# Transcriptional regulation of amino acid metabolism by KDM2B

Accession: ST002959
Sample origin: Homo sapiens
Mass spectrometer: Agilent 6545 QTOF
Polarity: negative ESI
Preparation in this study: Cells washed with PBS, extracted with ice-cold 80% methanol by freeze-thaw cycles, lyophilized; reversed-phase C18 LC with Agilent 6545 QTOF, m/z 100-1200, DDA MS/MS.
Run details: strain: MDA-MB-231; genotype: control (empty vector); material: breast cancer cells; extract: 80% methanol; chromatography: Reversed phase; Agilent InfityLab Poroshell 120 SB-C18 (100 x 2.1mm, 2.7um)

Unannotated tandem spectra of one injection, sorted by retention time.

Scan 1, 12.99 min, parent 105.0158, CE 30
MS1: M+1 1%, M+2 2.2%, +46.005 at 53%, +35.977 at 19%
Product m/z:
103.003,79.408,71.239,64.093
abundance:
43,43,100,50

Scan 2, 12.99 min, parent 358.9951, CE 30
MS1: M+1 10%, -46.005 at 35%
Product m/z:
358.997,338.990,318.983,315.027,314.032,298.997,290.987,278.986,274.990,259.000,254.986,250.994,232.986,190.019
abundance:
16,17,15,8,6,29,10,24,21,6,100,5,7,4

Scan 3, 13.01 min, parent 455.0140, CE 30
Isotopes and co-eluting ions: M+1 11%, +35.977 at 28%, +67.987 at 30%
Product m/z:
414.984,394.993,374.989,354.986,351.004,334.977,331.000,328.982,310.992,308.995,306.980,304.985,290.987,288.987,168.109,144.181,129.163,112.985,72.063,60.914
abundance:
6,9,9,10,14,7,63,7,98,6,7,6,100,5,5,5,5,5,5,5

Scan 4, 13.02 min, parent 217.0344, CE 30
Product m/z:
217.033,200.019,199.022,197.003,188.997,176.997,172.027,171.031,152.996,144.031,143.035,133.009,87.005,86.008,85.013
abundance:
100,3,2,1,1,1,6,3,1,2,1,1,5,5,1

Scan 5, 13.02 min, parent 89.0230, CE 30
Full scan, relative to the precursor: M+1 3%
Product m/z:
89.023,70.943
abundance:
100,10

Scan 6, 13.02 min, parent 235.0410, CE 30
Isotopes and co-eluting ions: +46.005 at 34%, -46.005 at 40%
Product m/z:
228.275,218.031,217.033,216.039,214.995,194.986,189.036,188.039,177.925,174.022,171.007,159.007,158.011,151.000,146.937,131.012,105.016,104.020,103.000,102.003
abundance:
4,47,35,5,25,20,46,20,5,10,6,18,10,5,7,6,6,10,100,22

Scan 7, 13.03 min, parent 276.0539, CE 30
Product m/z:
276.055,259.039,258.042,256.983,254.984,245.023,244.029,236.993,233.043,232.047,231.049,218.031,216.991,212.996,192.990,145.028,144.031,143.035,131.012,130.015,129.020,70.971
abundance:
8,3,9,3,6,2,5,2,15,27,6,1,2,1,9,45,36,3,100,66,9,2

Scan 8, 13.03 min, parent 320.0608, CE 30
Product m/z:
303.049,302.050,301.057,298.992,288.034,278.984,260.996,259.000,254.986,240.988,238.992,232.986,231.005,214.994,204.988,194.986,189.036,188.039,175.019,174.024,173.027,131.012
abundance:
37,96,43,48,29,79,59,37,73,29,32,54,30,40,46,26,64,71,100,73,34,37

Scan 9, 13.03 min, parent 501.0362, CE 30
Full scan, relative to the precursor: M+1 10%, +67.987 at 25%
Product m/z:
380.998,376.988,356.980,340.982,337.010,331.006,328.982,323.968,317.003,310.993,300.993,296.995,290.987,276.988,199.145,149.939,94.975,68.994
abundance:
15,36,53,17,97,12,21,13,100,21,12,87,41,13,11,12,14,11

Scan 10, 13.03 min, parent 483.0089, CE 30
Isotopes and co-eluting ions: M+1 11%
Product m/z:
402.990,372.141,363.011,358.994,338.990,318.983,310.993,299.012,290.987,279.006,272.996,266.938,252.986,249.306,248.996,231.005,204.051,147.068,81.012,78.922,72.947
abundance:
19,18,19,71,89,100,32,84,58,63,38,16,21,20,17,17,14,17,16,15,15

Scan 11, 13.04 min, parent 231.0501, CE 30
Product m/z:
231.052,214.035,210.999,190.992,188.022,187.871,182.986,170.986,166.992,157.866,147.024,144.923,144.031,116.927,115.919,101.021,99.924,92.995,87.005,86.009,59.012
abundance:
100,4,12,10,2,2,4,2,2,2,2,3,2,3,5,3,8,3,6,5,3

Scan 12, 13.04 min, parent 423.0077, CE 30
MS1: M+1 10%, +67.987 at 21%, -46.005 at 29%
Product m/z:
382.995,362.991,342.985,335.000,322.992,318.999,301.727,298.991,296.996,296.240,294.982,278.988,259.019,248.996,89.983,72.947
abundance:
4,5,9,7,8,29,6,100,6,5,6,71,7,7,4,4

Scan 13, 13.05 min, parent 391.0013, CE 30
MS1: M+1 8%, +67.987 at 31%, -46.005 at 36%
Product m/z:
370.992,357.076,350.991,330.983,329.986,310.993,307.000,304.985,290.987,286.993,282.978,266.988,264.988,244.983,216.991,155.972,111.907
abundance:
14,5,14,18,8,9,9,9,14,70,6,100,5,8,7,5,4

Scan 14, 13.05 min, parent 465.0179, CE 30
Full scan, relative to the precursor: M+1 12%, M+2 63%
Product m/z:
404.992,364.987,341.005,320.997,304.990,300.993,294.982,293.003,281.020,272.996,264.988,261.016,255.006,244.863
abundance:
19,23,30,85,11,100,17,14,34,33,14,29,13,12

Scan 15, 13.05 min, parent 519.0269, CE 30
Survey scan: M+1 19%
Product m/z:
471.339,435.711,407.134,398.984,375.003,354.998,334.995,328.982,316.741,314.985,182.108,80.017
abundance:
11,12,12,15,44,83,100,14,12,63,12,11

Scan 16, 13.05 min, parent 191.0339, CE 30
Product m/z:
170.986,146.937,145.012,142.991,133.011,131.012,130.016,129.020,127.017,111.008,105.016,104.020,103.919,102.947,87.924,87.007,70.103,58.993,57.997
abundance:
7,32,2,2,2,2,5,1,2,5,4,1,4,100,4,2,3,8,1

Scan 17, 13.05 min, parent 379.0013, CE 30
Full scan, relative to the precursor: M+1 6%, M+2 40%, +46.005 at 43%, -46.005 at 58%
Product m/z:
358.997,338.986,318.977,314.984,310.993,298.997,290.987,278.989,271.001,254.987,235.020,232.982,224.997,202.996,178.993,173.170,112.984,68.994
abundance:
35,100,91,18,20,47,33,34,17,24,17,24,15,17,15,15,76,45

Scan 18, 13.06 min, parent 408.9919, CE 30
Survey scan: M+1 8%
Product m/z:
368.981,348.991,328.987,324.989,304.984,285.021,282.983,280.984,265.013,248.996,236.921,138.156
abundance:
5,7,14,10,100,6,8,4,5,4,4,4

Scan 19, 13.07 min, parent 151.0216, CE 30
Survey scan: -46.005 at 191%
Product m/z:
131.012,130.015,127.853,106.989,105.016,104.020
abundance:
17,5,2,4,100,13

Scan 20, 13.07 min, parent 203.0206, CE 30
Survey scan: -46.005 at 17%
Product m/z:
182.988,174.024,173.027,160.027,158.011,157.015,148.026,130.015,129.020,116.995
abundance:
5,4,2,2,100,34,1,17,7,2

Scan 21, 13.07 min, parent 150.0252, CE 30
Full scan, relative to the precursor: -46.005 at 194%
Product m/z:
131.012,130.015,105.016,104.020,95.941,78.999,72.946,61.018
abundance:
24,15,100,64,4,4,4,3

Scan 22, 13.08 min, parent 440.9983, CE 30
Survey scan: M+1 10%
Product m/z:
380.991,360.992,356.999,340.982,336.990,317.985,316.981,314.990,282.983,266.987,248.282,196.836,180.988,92.078,75.008
abundance:
12,12,5,7,21,6,100,6,6,21,4,4,5,4,4

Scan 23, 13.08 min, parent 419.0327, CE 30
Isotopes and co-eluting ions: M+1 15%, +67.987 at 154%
Product m/z:
378.981,358.990,338.984,318.983,314.990,298.997,294.982,290.982,275.010,266.988,256.808,255.006,248.996,237.000,234.999,228.990,140.988
abundance:
33,29,32,41,47,24,84,21,71,37,15,100,29,15,22,20,15

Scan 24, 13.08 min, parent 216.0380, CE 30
Product m/z:
216.039,208.979,199.022,198.027,197.003,194.986,176.995,171.139,171.031,170.033,166.992,152.996,143.035,130.017,128.993,105.016,87.005,86.008,85.013
abundance:
100,1,5,3,3,2,1,2,7,1,2,3,2,1,2,1,5,10,1

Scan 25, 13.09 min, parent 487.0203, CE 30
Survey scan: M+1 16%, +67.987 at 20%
Product m/z:
410.064,407.002,386.993,366.986,363.006,353.191,342.998,323.996,322.991,316.982,302.988,279.857,275.999,266.988,214.991,174.820,114.133
abundance:
5,5,7,8,25,5,47,9,100,10,41,5,5,5,5,5,5

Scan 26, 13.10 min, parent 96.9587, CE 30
Product m/z:
96.958,91.027,79.956,78.957
abundance:
100,1,4,73

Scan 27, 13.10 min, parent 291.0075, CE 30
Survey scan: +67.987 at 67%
Product m/z:
270.977,262.039,261.044,250.994,246.063,245.027,244.029,240.988,230.988,218.028,207.004,204.988,186.997,166.992,154.992,145.029,144.031,134.897,131.012,130.017,67.993
abundance:
75,17,14,27,12,27,19,10,17,18,49,40,100,16,9,77,27,9,98,91,9

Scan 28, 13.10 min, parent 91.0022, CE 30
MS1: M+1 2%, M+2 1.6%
Product m/z:
84.441,80.665,75.129,71.084,64.512,63.025
abundance:
40,41,53,100,46,39

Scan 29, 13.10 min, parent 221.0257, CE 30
Product m/z:
203.015,200.994,185.874,184.878,180.990,176.019,175.019,174.024,154.992,145.029,131.012,114.869,113.001,103.919,92.995,89.003,87.924,87.004,69.925,63.005,54.984
abundance:
4,3,6,2,2,7,100,37,9,7,6,2,3,7,4,7,3,2,9,2,2

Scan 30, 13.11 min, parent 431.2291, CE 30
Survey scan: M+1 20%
Product m/z:
431.226,410.987,390.988,370.992,350.991,346.996,330.983,326.987,310.998,306.980,287.012,267.005,262.139,261.136,246.999,243.002,223.000,188.101,187.097,169.087,142.079,125.096
abundance:
15,2,4,3,4,2,3,3,3,5,5,4,1,35,2,2,2,3,100,3,1,28
